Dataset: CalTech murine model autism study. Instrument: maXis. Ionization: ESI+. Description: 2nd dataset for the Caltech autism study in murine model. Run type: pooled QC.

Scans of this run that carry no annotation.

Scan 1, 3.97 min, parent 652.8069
129.101 ; intensité 9
213.085 ; intensité 5
226.120 ; intensité 8
247.074 ; intensité 4
258.140 ; intensité 5
279.110 ; intensité 3
344.122 ; intensité 4
438.210 ; intensité 3
486.263 ; intensité 3
544.201 ; intensité 6
639.286 ; intensité 4
649.344 ; intensité 7
649.656 ; intensité 3
649.995 ; intensité 5
650.314 ; intensité 6
650.648 ; intensité 3
651.304 ; intensité 5
652.807 ; intensité 100

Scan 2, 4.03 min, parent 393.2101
86.077 ; intensité 8
86.096 ; intensité 22
106.054 ; intensité 12
120.082 ; intensité 17
130.051 ; intensité 8
131.054 ; intensité 10
216.084 ; intensité 9
261.144 ; intensité 7
310.041 ; intensité 8
316.129 ; intensité 8
332.134 ; intensité 8
356.109 ; intensité 10
362.984 ; intensité 11
367.147 ; intensité 8
371.653 ; intensité 9
376.038 ; intensité 11
390.847 ; intensité 8
393.212 ; intensité 100

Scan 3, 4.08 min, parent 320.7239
86.097 ; intensité 12
129.101 ; intensité 12
130.047 ; intensité 7
130.085 ; intensité 7
143.119 ; intensité 71
147.108 ; intensité 14
159.090 ; intensité 7
171.075 ; intensité 7
171.113 ; intensité 55
172.117 ; intensité 9
175.115 ; intensité 7
191.086 ; intensité 8
226.153 ; intensité 7
242.025 ; intensité 6
244.164 ; intensité 100
245.171 ; intensité 14
284.199 ; intensité 9
320.728 ; intensité 23

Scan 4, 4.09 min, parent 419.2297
86.093 ; intensité 12
87.102 ; intensité 10
129.102 ; intensité 18
139.083 ; intensité 11
157.136 ; intensité 10
169.135 ; intensité 23
170.117 ; intensité 10
175.108 ; intensité 15
198.083 ; intensité 10
208.145 ; intensité 11
226.161 ; intensité 10
232.086 ; intensité 13
272.162 ; intensité 19
324.708 ; intensité 10
395.136 ; intensité 11
412.225 ; intensité 21
417.243 ; intensité 12
419.231 ; intensité 100

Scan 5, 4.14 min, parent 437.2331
84.083 ; intensité 9
86.097 ; intensité 13
112.039 ; intensité 7
116.071 ; intensité 7
139.078 ; intensité 4
143.117 ; intensité 4
153.097 ; intensité 6
156.096 ; intensité 4
166.065 ; intensité 5
216.135 ; intensité 5
217.075 ; intensité 6
257.112 ; intensité 6
273.099 ; intensité 5
295.134 ; intensité 6
295.186 ; intensité 5
299.104 ; intensité 6
434.735 ; intensité 5
437.237 ; intensité 100

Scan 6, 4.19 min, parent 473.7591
84.045 ; intensité 11
84.080 ; intensité 17
102.052 ; intensité 20
116.070 ; intensité 9
120.081 ; intensité 13
129.099 ; intensité 20
130.050 ; intensité 18
133.065 ; intensité 8
185.093 ; intensité 23
226.118 ; intensité 11
236.119 ; intensité 9
325.125 ; intensité 8
332.183 ; intensité 8
358.659 ; intensité 8
375.208 ; intensité 9
442.273 ; intensité 10
457.263 ; intensité 8
473.762 ; intensité 100

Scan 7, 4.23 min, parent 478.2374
84.083 ; intensité 16
86.097 ; intensité 36
104.052 ; intensité 31
120.078 ; intensité 11
129.101 ; intensité 100
185.093 ; intensité 13
213.085 ; intensité 22
227.047 ; intensité 10
227.124 ; intensité 10
244.127 ; intensité 25
332.174 ; intensité 9
351.111 ; intensité 12
362.246 ; intensité 9
399.220 ; intensité 9
412.199 ; intensité 12
467.987 ; intensité 12
476.184 ; intensité 10
478.238 ; intensité 41

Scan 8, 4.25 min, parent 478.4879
84.079 ; intensité 32
86.097 ; intensité 37
129.101 ; intensité 36
130.046 ; intensité 39
133.084 ; intensité 70
173.129 ; intensité 39
177.113 ; intensité 55
209.091 ; intensité 29
219.080 ; intensité 25
240.142 ; intensité 24
250.116 ; intensité 26
428.701 ; intensité 24
433.268 ; intensité 23
443.213 ; intensité 29
459.283 ; intensité 100
476.307 ; intensité 57
476.756 ; intensité 23
478.484 ; intensité 30

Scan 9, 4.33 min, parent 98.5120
77.999 ; intensité 100
87.003 ; intensité 47

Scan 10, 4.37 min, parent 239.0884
98.973 ; intensité 11
116.984 ; intensité 15
138.962 ; intensité 7
153.055 ; intensité 8
154.943 ; intensité 9
158.010 ; intensité 17
166.090 ; intensité 8
173.987 ; intensité 10
174.983 ; intensité 9
176.025 ; intensité 11
177.005 ; intensité 9
195.133 ; intensité 12
196.974 ; intensité 8
198.986 ; intensité 12
208.067 ; intensité 7
211.023 ; intensité 11
215.055 ; intensité 11
239.088 ; intensité 100

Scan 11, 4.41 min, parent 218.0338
93.058 ; intensité 59
98.973 ; intensité 100
110.971 ; intensité 39
116.983 ; intensité 61
140.001 ; intensité 66
140.998 ; intensité 68
147.958 ; intensité 73
154.083 ; intensité 59
158.013 ; intensité 41
158.993 ; intensité 49
191.987 ; intensité 100
194.990 ; intensité 66
202.081 ; intensité 61
212.991 ; intensité 29

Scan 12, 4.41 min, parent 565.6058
86.094 ; intensité 19
87.099 ; intensité 16
114.056 ; intensité 17
129.066 ; intensité 21
129.103 ; intensité 44
152.902 ; intensité 16
159.083 ; intensité 16
209.100 ; intensité 19
210.094 ; intensité 16
213.084 ; intensité 17
227.105 ; intensité 16
228.101 ; intensité 21
240.132 ; intensité 46
356.956 ; intensité 19
365.939 ; intensité 18
459.721 ; intensité 16
500.593 ; intensité 23
565.609 ; intensité 100

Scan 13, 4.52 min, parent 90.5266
79.015 ; intensité 13
87.004 ; intensité 100

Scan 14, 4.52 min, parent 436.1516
86.094 ; intensité 17
117.068 ; intensité 17
123.096 ; intensité 23
156.103 ; intensité 17
158.121 ; intensité 16
194.120 ; intensité 16
243.111 ; intensité 22
254.047 ; intensité 17
255.113 ; intensité 52
266.976 ; intensité 20
285.127 ; intensité 26
297.124 ; intensité 34
300.056 ; intensité 18
315.133 ; intensité 20
331.105 ; intensité 17
345.171 ; intensité 19
409.053 ; intensité 19
436.155 ; intensité 100

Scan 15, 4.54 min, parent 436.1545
123.044 ; intensité 22
129.106 ; intensité 26
159.012 ; intensité 21
198.095 ; intensité 19
227.119 ; intensité 19
230.158 ; intensité 25
242.107 ; intensité 17
243.111 ; intensité 17
253.128 ; intensité 33
255.115 ; intensité 17
256.115 ; intensité 17
270.099 ; intensité 19
285.127 ; intensité 73
297.123 ; intensité 19
347.098 ; intensité 26
418.115 ; intensité 19
418.141 ; intensité 27
436.158 ; intensité 100

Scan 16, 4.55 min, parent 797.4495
91.961 ; intensité 4
129.104 ; intensité 7
211.142 ; intensité 4
212.103 ; intensité 17
214.120 ; intensité 21
260.161 ; intensité 7
270.121 ; intensité 5
325.187 ; intensité 18
471.260 ; intensité 23
472.254 ; intensité 4
486.201 ; intensité 4
560.536 ; intensité 5
651.378 ; intensité 8
652.394 ; intensité 4
668.339 ; intensité 5
794.687 ; intensité 5
795.409 ; intensité 6
797.452 ; intensité 100

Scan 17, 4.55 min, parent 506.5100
84.080 ; intensité 24
86.096 ; intensité 25
102.058 ; intensité 16
129.102 ; intensité 44
130.051 ; intensité 24
142.034 ; intensité 14
143.116 ; intensité 13
213.088 ; intensité 21
216.130 ; intensité 12
226.116 ; intensité 23
241.142 ; intensité 14
313.918 ; intensité 12
341.217 ; intensité 12
359.164 ; intensité 14
415.164 ; intensité 13
487.092 ; intensité 13
503.237 ; intensité 15
506.509 ; intensité 100

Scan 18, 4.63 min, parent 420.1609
86.097 ; intensité 7
120.084 ; intensité 12
172.096 ; intensité 4
207.113 ; intensité 4
211.121 ; intensité 7
245.059 ; intensité 4
271.143 ; intensité 9
283.119 ; intensité 4
299.139 ; intensité 100
300.138 ; intensité 13
343.027 ; intensité 4
353.021 ; intensité 5
356.985 ; intensité 5
361.164 ; intensité 6
376.009 ; intensité 5
387.139 ; intensité 4
398.284 ; intensité 4
401.190 ; intensité 5

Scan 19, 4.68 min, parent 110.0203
77.002 ; intensité 16
77.999 ; intensité 29
87.004 ; intensité 100
96.011 ; intensité 61
99.011 ; intensité 53
99.948 ; intensité 12

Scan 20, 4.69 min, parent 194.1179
98.976 ; intensité 8
105.064 ; intensité 6
128.986 ; intensité 7
130.969 ; intensité 8
135.045 ; intensité 8
135.082 ; intensité 8
136.084 ; intensité 8
139.001 ; intensité 9
142.956 ; intensité 8
155.978 ; intensité 8
158.021 ; intensité 11
161.001 ; intensité 9
164.006 ; intensité 12
170.054 ; intensité 8
170.970 ; intensité 6
181.006 ; intensité 7
182.909 ; intensité 9
194.115 ; intensité 100

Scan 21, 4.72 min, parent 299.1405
111.041 ; intensité 7
115.084 ; intensité 7
116.006 ; intensité 9
131.049 ; intensité 8
136.062 ; intensité 10
149.014 ; intensité 8
158.103 ; intensité 12
167.073 ; intensité 9
168.091 ; intensité 8
184.114 ; intensité 7
201.135 ; intensité 6
211.122 ; intensité 12
215.127 ; intensité 9
239.119 ; intensité 14
255.112 ; intensité 12
275.004 ; intensité 7
297.238 ; intensité 7
299.141 ; intensité 100

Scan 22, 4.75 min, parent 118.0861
110.977 ; intensité 12
118.085 ; intensité 100

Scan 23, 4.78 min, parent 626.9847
86.094 ; intensité 28
93.077 ; intensité 13
129.101 ; intensité 54
147.084 ; intensité 15
235.115 ; intensité 22
286.032 ; intensité 14
432.215 ; intensité 13
459.334 ; intensité 17
512.692 ; intensité 16
520.806 ; intensité 13
533.242 ; intensité 14
549.342 ; intensité 15
551.607 ; intensité 14
616.618 ; intensité 13
623.284 ; intensité 32
625.048 ; intensité 14
625.297 ; intensité 20
626.982 ; intensité 100

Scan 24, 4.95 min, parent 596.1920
120.082 ; intensité 4
122.031 ; intensité 6
129.103 ; intensité 8
196.096 ; intensité 9
241.133 ; intensité 29
299.145 ; intensité 14
300.135 ; intensité 5
313.163 ; intensité 4
343.167 ; intensité 5
387.475 ; intensité 4
475.173 ; intensité 100
476.175 ; intensité 43
492.836 ; intensité 6
554.243 ; intensité 10
555.249 ; intensité 6
587.653 ; intensité 4
593.833 ; intensité 5
596.191 ; intensité 12

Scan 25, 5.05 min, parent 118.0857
116.968 ; intensité 5
117.068 ; intensité 26
117.975 ; intensité 8
118.085 ; intensité 100

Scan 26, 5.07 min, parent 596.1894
86.101 ; intensité 8
113.064 ; intensité 8
129.100 ; intensité 15
156.082 ; intensité 11
167.097 ; intensité 8
187.077 ; intensité 9
197.131 ; intensité 10
209.124 ; intensité 9
237.109 ; intensité 9
240.164 ; intensité 8
282.946 ; intensité 8
299.137 ; intensité 57
300.142 ; intensité 21
341.149 ; intensité 8
475.169 ; intensité 100
476.177 ; intensité 12
491.951 ; intensité 8
596.181 ; intensité 9

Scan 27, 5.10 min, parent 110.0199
78.000 ; intensité 42
86.007 ; intensité 16
87.003 ; intensité 100
96.008 ; intensité 44
98.017 ; intensité 18
99.946 ; intensité 15

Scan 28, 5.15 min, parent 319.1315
120.079 ; intensité 14
166.056 ; intensité 11
180.076 ; intensité 12
184.056 ; intensité 12
188.070 ; intensité 38
200.108 ; intensité 31
214.086 ; intensité 35
228.102 ; intensité 12
229.107 ; intensité 16
238.080 ; intensité 12
255.113 ; intensité 12
256.098 ; intensité 100
257.094 ; intensité 18
274.137 ; intensité 18
284.093 ; intensité 16
302.102 ; intensité 68
303.106 ; intensité 27
319.127 ; intensité 75

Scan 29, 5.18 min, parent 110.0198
78.006 ; intensité 8
82.995 ; intensité 18
86.007 ; intensité 15
87.005 ; intensité 100
90.901 ; intensité 12
96.009 ; intensité 83
98.975 ; intensité 11
105.013 ; intensité 33
110.018 ; intensité 11

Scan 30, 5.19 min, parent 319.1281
155.959 ; intensité 7
162.057 ; intensité 11
177.010 ; intensité 8
185.103 ; intensité 6
188.072 ; intensité 17
200.108 ; intensité 7
214.088 ; intensité 17
227.120 ; intensité 11
228.105 ; intensité 30
239.078 ; intensité 9
256.095 ; intensité 49
257.089 ; intensité 7
277.146 ; intensité 9
284.091 ; intensité 33
285.997 ; intensité 7
302.103 ; intensité 100
303.111 ; intensité 21
319.126 ; intensité 64

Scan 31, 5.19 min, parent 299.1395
109.100 ; intensité 8
123.082 ; intensité 8
129.078 ; intensité 7
143.108 ; intensité 8
156.965 ; intensité 7
184.116 ; intensité 7
197.107 ; intensité 8
213.097 ; intensité 7
218.945 ; intensité 9
225.087 ; intensité 8
229.981 ; intensité 8
240.989 ; intensité 12
254.840 ; intensité 14
256.116 ; intensité 11
257.249 ; intensité 7
262.100 ; intensité 6
297.253 ; intensité 10
299.140 ; intensité 100

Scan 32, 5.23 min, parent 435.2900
122.024 ; intensité 8
164.037 ; intensité 9
175.069 ; intensité 8
226.105 ; intensité 8
236.234 ; intensité 11
271.114 ; intensité 16
288.241 ; intensité 10
289.149 ; intensité 9
300.117 ; intensité 14
312.105 ; intensité 8
321.112 ; intensité 17
373.249 ; intensité 8
386.882 ; intensité 10
397.000 ; intensité 8
410.944 ; intensité 8
417.275 ; intensité 16
433.779 ; intensité 11
435.288 ; intensité 100

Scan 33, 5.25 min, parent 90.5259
78.000 ; intensité 33
79.017 ; intensité 7
87.004 ; intensité 100
88.022 ; intensité 26

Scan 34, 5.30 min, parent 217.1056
101.924 ; intensité 7
102.965 ; intensité 5
103.979 ; intensité 10
150.966 ; intensité 8
152.898 ; intensité 11
153.969 ; intensité 12
155.069 ; intensité 12
155.978 ; intensité 11
158.019 ; intensité 21
159.079 ; intensité 10
174.959 ; intensité 16
175.949 ; intensité 14
190.031 ; intensité 18
198.064 ; intensité 12
200.109 ; intensité 13
217.103 ; intensité 100

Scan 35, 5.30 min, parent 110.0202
77.001 ; intensité 36
77.999 ; intensité 79
86.009 ; intensité 44
87.006 ; intensité 100
96.011 ; intensité 60
97.998 ; intensité 49
98.013 ; intensité 38
99.014 ; intensité 72
99.948 ; intensité 24

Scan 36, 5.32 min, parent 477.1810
170.980 ; intensité 4
211.125 ; intensité 6
213.106 ; intensité 5
225.102 ; intensité 5
271.138 ; intensité 15
283.109 ; intensité 6
284.116 ; intensité 9
299.085 ; intensité 5
299.140 ; intensité 100
300.142 ; intensité 22
381.766 ; intensité 5
402.738 ; intensité 4
417.116 ; intensité 5
418.254 ; intensité 4
426.385 ; intensité 4
455.119 ; intensité 5
475.201 ; intensité 5
475.232 ; intensité 8

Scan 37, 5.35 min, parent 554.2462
462.269 ; intensité 1
474.200 ; intensité 1
475.185 ; intensité 1
476.219 ; intensité 1
482.206 ; intensité 1
488.208 ; intensité 1
494.224 ; intensité 1
500.213 ; intensité 9
501.215 ; intensité 1
506.225 ; intensité 1
518.226 ; intensité 17
519.230 ; intensité 5
520.226 ; intensité 1
536.234 ; intensité 20
537.237 ; intensité 4
538.234 ; intensité 1
552.321 ; intensité 1
554.245 ; intensité 100

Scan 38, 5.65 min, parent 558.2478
179.055 ; intensité 3
241.058 ; intensité 3
353.243 ; intensité 4
418.179 ; intensité 4
427.457 ; intensité 3
464.274 ; intensité 4
496.271 ; intensité 4
504.191 ; intensité 3
509.895 ; intensité 3
517.999 ; intensité 3
538.237 ; intensité 3
540.233 ; intensité 6
541.240 ; intensité 3
542.270 ; intensité 3
543.697 ; intensité 3
555.239 ; intensité 20
556.215 ; intensité 7
558.249 ; intensité 100

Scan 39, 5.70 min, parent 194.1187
98.972 ; intensité 13
128.988 ; intensité 6
134.968 ; intensité 13
135.045 ; intensité 19
137.131 ; intensité 10
137.990 ; intensité 19
143.085 ; intensité 9
146.997 ; intensité 8
151.961 ; intensité 11
153.022 ; intensité 7
157.012 ; intensité 30
165.010 ; intensité 13
170.991 ; intensité 8
194.119 ; intensité 100

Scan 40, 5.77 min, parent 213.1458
104.905 ; intensité 5
123.045 ; intensité 9
125.099 ; intensité 12
131.932 ; intensité 9
132.955 ; intensité 13
135.130 ; intensité 14
149.921 ; intensité 9
172.970 ; intensité 7
173.965 ; intensité 7
173.989 ; intensité 11
180.047 ; intensité 8
184.167 ; intensité 12
187.061 ; intensité 9
189.972 ; intensité 8
191.974 ; intensité 8
195.141 ; intensité 8
207.036 ; intensité 10
213.142 ; intensité 100

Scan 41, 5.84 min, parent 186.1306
80.990 ; intensité 10
116.986 ; intensité 21
119.052 ; intensité 10
126.047 ; intensité 10
127.093 ; intensité 29
128.093 ; intensité 10
140.003 ; intensité 20
144.992 ; intensité 19
145.106 ; intensité 51
146.016 ; intensité 15
158.013 ; intensité 39
162.092 ; intensité 14
163.016 ; intensité 15
163.116 ; intensité 100
164.026 ; intensité 14
164.121 ; intensité 10
181.120 ; intensité 15
186.131 ; intensité 37

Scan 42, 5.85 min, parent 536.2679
134.100 ; intensité 21
148.005 ; intensité 52
247.173 ; intensité 19
325.088 ; intensité 17
355.129 ; intensité 17
383.121 ; intensité 16
411.253 ; intensité 48
413.263 ; intensité 26
429.015 ; intensité 21
438.298 ; intensité 17
456.321 ; intensité 42
462.274 ; intensité 17
481.281 ; intensité 28
500.249 ; intensité 17
518.245 ; intensité 27
519.120 ; intensité 17
519.229 ; intensité 17
536.271 ; intensité 100

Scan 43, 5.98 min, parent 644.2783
315.114 ; intensité 3
334.686 ; intensité 4
395.165 ; intensité 3
400.016 ; intensité 3
406.142 ; intensité 3
408.244 ; intensité 3
483.296 ; intensité 4
500.209 ; intensité 13
501.217 ; intensité 5
518.221 ; intensité 5
536.234 ; intensité 12
554.249 ; intensité 100
555.251 ; intensité 21
556.245 ; intensité 8
572.268 ; intensité 4
582.222 ; intensité 4
640.826 ; intensité 3
642.141 ; intensité 3

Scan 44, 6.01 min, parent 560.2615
123.084 ; intensité 4
136.030 ; intensité 5
232.887 ; intensité 4
252.260 ; intensité 4
325.182 ; intensité 4
425.309 ; intensité 5
457.696 ; intensité 5
461.302 ; intensité 4
507.527 ; intensité 6
516.980 ; intensité 4
521.084 ; intensité 4
524.265 ; intensité 7
525.247 ; intensité 5
536.001 ; intensité 4
542.255 ; intensité 7
551.307 ; intensité 7
558.248 ; intensité 14
560.263 ; intensité 100

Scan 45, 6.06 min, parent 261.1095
85.031 ; intensité 5
116.989 ; intensité 9
126.033 ; intensité 8
133.981 ; intensité 6
151.092 ; intensité 9
158.995 ; intensité 9
159.978 ; intensité 8
176.030 ; intensité 7
177.011 ; intensité 12
179.108 ; intensité 7
214.213 ; intensité 10
215.220 ; intensité 6
219.099 ; intensité 6
237.035 ; intensité 8
246.983 ; intensité 7
248.081 ; intensité 8
253.075 ; intensité 6
261.113 ; intensité 100

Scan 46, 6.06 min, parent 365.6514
131.153 ; intensité 14
140.997 ; intensité 10
148.054 ; intensité 11
199.066 ; intensité 12
215.106 ; intensité 10
234.106 ; intensité 17
238.069 ; intensité 13
245.955 ; intensité 12
257.969 ; intensité 10
264.122 ; intensité 36
275.122 ; intensité 16
276.127 ; intensité 10
284.009 ; intensité 13
287.139 ; intensité 12
296.177 ; intensité 12
299.151 ; intensité 11
305.144 ; intensité 100
359.057 ; intensité 12

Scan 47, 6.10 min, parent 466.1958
184.075 ; intensité 6
225.099 ; intensité 13
238.107 ; intensité 5
239.124 ; intensité 4
267.108 ; intensité 5
285.120 ; intensité 6
297.127 ; intensité 4
304.125 ; intensité 6
319.128 ; intensité 11
346.159 ; intensité 6
355.113 ; intensité 4
394.179 ; intensité 5
406.178 ; intensité 10
407.186 ; intensité 6
408.485 ; intensité 4
451.189 ; intensité 7
464.284 ; intensité 6
466.199 ; intensité 100

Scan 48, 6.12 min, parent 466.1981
123.090 ; intensité 5
173.131 ; intensité 5
199.084 ; intensité 6
283.082 ; intensité 5
285.127 ; intensité 7
299.138 ; intensité 8
304.117 ; intensité 6
317.122 ; intensité 6
344.125 ; intensité 6
377.200 ; intensité 5
389.156 ; intensité 12
406.170 ; intensité 9
431.318 ; intensité 9
450.174 ; intensité 6
460.671 ; intensité 6
463.287 ; intensité 6
464.290 ; intensité 12
466.198 ; intensité 100

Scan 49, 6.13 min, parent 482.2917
126.021 ; intensité 9
159.118 ; intensité 11
183.096 ; intensité 9
208.066 ; intensité 11
212.111 ; intensité 9
215.181 ; intensité 11
226.135 ; intensité 8
297.947 ; intensité 12
339.267 ; intensité 20
356.190 ; intensité 9
367.968 ; intensité 10
369.197 ; intensité 10
391.129 ; intensité 8
431.394 ; intensité 8
444.708 ; intensité 10
464.287 ; intensité 100
465.285 ; intensité 36
479.248 ; intensité 11

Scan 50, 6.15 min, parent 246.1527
83.084 ; intensité 11
97.102 ; intensité 12
124.088 ; intensité 12
128.021 ; intensité 15
142.161 ; intensité 22
145.063 ; intensité 9
165.010 ; intensité 13
168.868 ; intensité 9
170.115 ; intensité 10
191.974 ; intensité 14
196.205 ; intensité 10
200.146 ; intensité 37
201.013 ; intensité 13
201.935 ; intensité 10
204.104 ; intensité 13
221.925 ; intensité 14
229.124 ; intensité 18
246.150 ; intensité 100

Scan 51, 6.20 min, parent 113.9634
79.018 ; intensité 12
100.944 ; intensité 16
113.963 ; intensité 100

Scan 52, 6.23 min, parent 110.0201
77.998 ; intensité 59
82.993 ; intensité 35
87.004 ; intensité 100
89.012 ; intensité 25
96.008 ; intensité 100
98.017 ; intensité 26
99.012 ; intensité 12
107.023 ; intensité 31

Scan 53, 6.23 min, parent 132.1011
86.061 ; intensité 11
86.095 ; intensité 81
88.013 ; intensité 7
110.028 ; intensité 10
120.050 ; intensité 13
121.032 ; intensité 8
132.100 ; intensité 100

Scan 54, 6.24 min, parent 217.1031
116.987 ; intensité 9
133.975 ; intensité 6
152.972 ; intensité 6
174.952 ; intensité 9
174.994 ; intensité 12
176.016 ; intensité 7
176.971 ; intensité 8
195.016 ; intensité 11
201.063 ; intensité 11
204.018 ; intensité 10
217.105 ; intensité 100

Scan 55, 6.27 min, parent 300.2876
80.948 ; intensité 12
85.056 ; intensité 13
122.928 ; intensité 13
125.003 ; intensité 18
130.046 ; intensité 15
140.142 ; intensité 11
173.040 ; intensité 13
175.157 ; intensité 21
177.975 ; intensité 12
215.990 ; intensité 14
217.002 ; intensité 12
248.030 ; intensité 15
254.135 ; intensité 22
264.266 ; intensité 82
281.061 ; intensité 16
282.282 ; intensité 34
283.283 ; intensité 12
300.292 ; intensité 100

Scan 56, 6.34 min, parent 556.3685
132.094 ; intensité 16
213.167 ; intensité 28
381.320 ; intensité 32
399.332 ; intensité 17
400.329 ; intensité 17
413.272 ; intensité 22
457.322 ; intensité 22
501.186 ; intensité 42
502.343 ; intensité 59
519.208 ; intensité 18
520.340 ; intensité 32
534.988 ; intensité 17
537.224 ; intensité 43
538.354 ; intensité 35
539.288 ; intensité 20
553.295 ; intensité 100
554.307 ; intensité 65
556.367 ; intensité 89

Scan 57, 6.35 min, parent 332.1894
79.052 ; intensité 6
86.006 ; intensité 9
97.061 ; intensité 10
109.103 ; intensité 7
132.011 ; intensité 18
142.074 ; intensité 6
154.124 ; intensité 6
155.126 ; intensité 6
169.067 ; intensité 6
172.133 ; intensité 8
180.998 ; intensité 6
207.061 ; intensité 7
212.102 ; intensité 9
215.088 ; intensité 7
230.124 ; intensité 10
292.118 ; intensité 7
312.136 ; intensité 8
332.189 ; intensité 100

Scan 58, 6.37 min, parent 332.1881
86.989 ; intensité 11
88.038 ; intensité 12
115.052 ; intensité 14
137.090 ; intensité 10
155.129 ; intensité 16
160.878 ; intensité 13
195.083 ; intensité 9
207.126 ; intensité 10
212.107 ; intensité 9
228.189 ; intensité 10
251.202 ; intensité 15
277.141 ; intensité 12
291.160 ; intensité 14
295.125 ; intensité 9
310.168 ; intensité 17
322.180 ; intensité 13
325.764 ; intensité 16
332.188 ; intensité 100

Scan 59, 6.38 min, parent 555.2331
187.143 ; intensité 3
269.189 ; intensité 4
379.296 ; intensité 3
393.206 ; intensité 5
395.256 ; intensité 3
396.261 ; intensité 3
413.263 ; intensité 5
485.249 ; intensité 3
501.200 ; intensité 9
519.215 ; intensité 6
537.220 ; intensité 14
538.223 ; intensité 5
539.257 ; intensité 5
541.216 ; intensité 4
552.239 ; intensité 3
553.285 ; intensité 4
553.319 ; intensité 4
555.231 ; intensité 100

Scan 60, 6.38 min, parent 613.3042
214.116 ; intensité 9
225.100 ; intensité 12
239.114 ; intensité 9
285.125 ; intensité 10
286.125 ; intensité 11
298.981 ; intensité 9
299.135 ; intensité 22
301.154 ; intensité 9
313.151 ; intensité 22
383.325 ; intensité 12
446.686 ; intensité 9
490.217 ; intensité 8
508.231 ; intensité 8
555.231 ; intensité 11
576.358 ; intensité 9
596.268 ; intensité 26
602.241 ; intensité 8
613.301 ; intensité 100

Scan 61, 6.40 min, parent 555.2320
177.087 ; intensité 9
211.989 ; intensité 9
254.210 ; intensité 11
323.333 ; intensité 10
343.265 ; intensité 21
378.101 ; intensité 11
413.268 ; intensité 8
421.868 ; intensité 10
461.213 ; intensité 9
486.241 ; intensité 11
495.125 ; intensité 11
502.209 ; intensité 10
519.200 ; intensité 26
532.501 ; intensité 8
536.332 ; intensité 10
537.225 ; intensité 24
553.300 ; intensité 40
555.236 ; intensité 100

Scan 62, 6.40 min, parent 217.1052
95.050 ; intensité 10
133.928 ; intensité 10
134.964 ; intensité 10
152.034 ; intensité 8
155.973 ; intensité 16
155.999 ; intensité 15
158.992 ; intensité 9
172.130 ; intensité 10
174.989 ; intensité 9
186.109 ; intensité 8
192.977 ; intensité 8
193.025 ; intensité 10
195.015 ; intensité 17
200.203 ; intensité 9
200.902 ; intensité 11
200.942 ; intensité 12
210.912 ; intensité 9
217.104 ; intensité 100

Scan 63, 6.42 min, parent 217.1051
83.050 ; intensité 14
98.981 ; intensité 16
132.961 ; intensité 5
137.095 ; intensité 9
150.965 ; intensité 11
155.885 ; intensité 15
159.007 ; intensité 10
174.958 ; intensité 9
176.028 ; intensité 9
176.974 ; intensité 11
176.997 ; intensité 11
193.003 ; intensité 8
196.066 ; intensité 8
217.102 ; intensité 100

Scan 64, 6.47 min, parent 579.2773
396.145 ; intensité 4
483.774 ; intensité 3
494.708 ; intensité 3
502.229 ; intensité 12
503.234 ; intensité 3
518.224 ; intensité 3
520.242 ; intensité 20
521.242 ; intensité 12
538.250 ; intensité 100
539.254 ; intensité 29
540.259 ; intensité 6
541.256 ; intensité 4
556.260 ; intensité 93
557.267 ; intensité 24
558.229 ; intensité 3
558.259 ; intensité 5
559.272 ; intensité 3
576.716 ; intensité 3

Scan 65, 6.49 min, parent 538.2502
131.053 ; intensité 3
135.122 ; intensité 2
218.048 ; intensité 2
370.142 ; intensité 2
415.867 ; intensité 3
442.176 ; intensité 3
486.252 ; intensité 2
502.233 ; intensité 18
503.241 ; intensité 6
504.227 ; intensité 3
504.276 ; intensité 5
507.504 ; intensité 3
520.244 ; intensité 15
521.249 ; intensité 5
522.240 ; intensité 3
535.228 ; intensité 7
536.242 ; intensité 4
538.252 ; intensité 100

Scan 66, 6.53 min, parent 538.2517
130.052 ; intensité 21
173.128 ; intensité 14
284.249 ; intensité 11
329.195 ; intensité 11
362.267 ; intensité 12
395.488 ; intensité 14
442.987 ; intensité 15
459.381 ; intensité 16
472.427 ; intensité 11
494.189 ; intensité 13
502.230 ; intensité 22
518.326 ; intensité 14
522.218 ; intensité 12
522.297 ; intensité 12
523.292 ; intensité 13
535.111 ; intensité 11
536.346 ; intensité 17
538.250 ; intensité 100

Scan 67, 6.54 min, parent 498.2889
169.105 ; intensité 16
172.127 ; intensité 16
174.132 ; intensité 15
175.157 ; intensité 20
189.158 ; intensité 20
231.175 ; intensité 19
255.211 ; intensité 53
295.241 ; intensité 18
339.276 ; intensité 18
356.183 ; intensité 19
462.225 ; intensité 20
462.271 ; intensité 80
463.277 ; intensité 38
464.279 ; intensité 100
480.287 ; intensité 27
481.284 ; intensité 26
482.294 ; intensité 32
498.287 ; intensité 30

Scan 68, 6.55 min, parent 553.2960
89.059 ; intensité 8
115.959 ; intensité 16
117.068 ; intensité 8
274.771 ; intensité 10
309.075 ; intensité 8
320.212 ; intensité 10
381.213 ; intensité 9
417.732 ; intensité 10
420.947 ; intensité 9
436.903 ; intensité 12
458.932 ; intensité 12
471.993 ; intensité 11
472.120 ; intensité 10
526.999 ; intensité 9
527.974 ; intensité 9
537.673 ; intensité 8
551.355 ; intensité 9
553.294 ; intensité 100

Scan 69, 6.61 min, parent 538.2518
81.910 ; intensité 3
122.027 ; intensité 3
195.118 ; intensité 3
255.175 ; intensité 3
266.042 ; intensité 4
269.187 ; intensité 3
282.027 ; intensité 2
379.301 ; intensité 6
433.944 ; intensité 3
502.234 ; intensité 19
503.225 ; intensité 7
504.246 ; intensité 3
518.331 ; intensité 6
520.241 ; intensité 16
521.253 ; intensité 3
522.266 ; intensité 3
536.329 ; intensité 6
538.252 ; intensité 100

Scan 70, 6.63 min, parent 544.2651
90.880 ; intensité 5
213.099 ; intensité 13
330.970 ; intensité 4
344.133 ; intensité 4
350.094 ; intensité 4
382.905 ; intensité 5
395.983 ; intensité 4
479.307 ; intensité 5
482.026 ; intensité 5
482.969 ; intensité 5
498.496 ; intensité 29
498.992 ; intensité 5
507.489 ; intensité 13
508.001 ; intensité 8
524.280 ; intensité 7
535.288 ; intensité 4
541.239 ; intensité 5
544.271 ; intensité 100

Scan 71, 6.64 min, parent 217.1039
116.998 ; intensité 9
122.025 ; intensité 12
131.000 ; intensité 5
134.964 ; intensité 10
152.979 ; intensité 8
154.944 ; intensité 10
158.006 ; intensité 9
159.019 ; intensité 8
163.079 ; intensité 12
173.988 ; intensité 8
174.977 ; intensité 8
175.030 ; intensité 12
176.973 ; intensité 10
176.991 ; intensité 11
202.037 ; intensité 10
211.984 ; intensité 6
215.123 ; intensité 8
217.105 ; intensité 100

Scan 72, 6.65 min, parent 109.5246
87.004 ; intensité 57
89.506 ; intensité 15
90.506 ; intensité 5
96.010 ; intensité 26
98.512 ; intensité 100

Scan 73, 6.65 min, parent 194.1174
100.992 ; intensité 8
102.910 ; intensité 8
116.993 ; intensité 11
128.981 ; intensité 7
133.084 ; intensité 10
134.984 ; intensité 12
135.043 ; intensité 21
137.000 ; intensité 13
137.060 ; intensité 8
144.025 ; intensité 4
148.010 ; intensité 14
150.932 ; intensité 6
153.975 ; intensité 12
158.066 ; intensité 10
161.098 ; intensité 9
172.950 ; intensité 14
175.995 ; intensité 14
194.120 ; intensité 100

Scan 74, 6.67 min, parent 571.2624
134.998 ; intensité 11
171.109 ; intensité 10
189.095 ; intensité 10
217.149 ; intensité 10
274.818 ; intensité 10
368.097 ; intensité 12
436.243 ; intensité 12
437.261 ; intensité 10
457.290 ; intensité 10
473.251 ; intensité 13
475.358 ; intensité 16
493.959 ; intensité 12
495.200 ; intensité 10
518.214 ; intensité 11
539.295 ; intensité 12
548.236 ; intensité 16
555.279 ; intensité 19
571.256 ; intensité 100
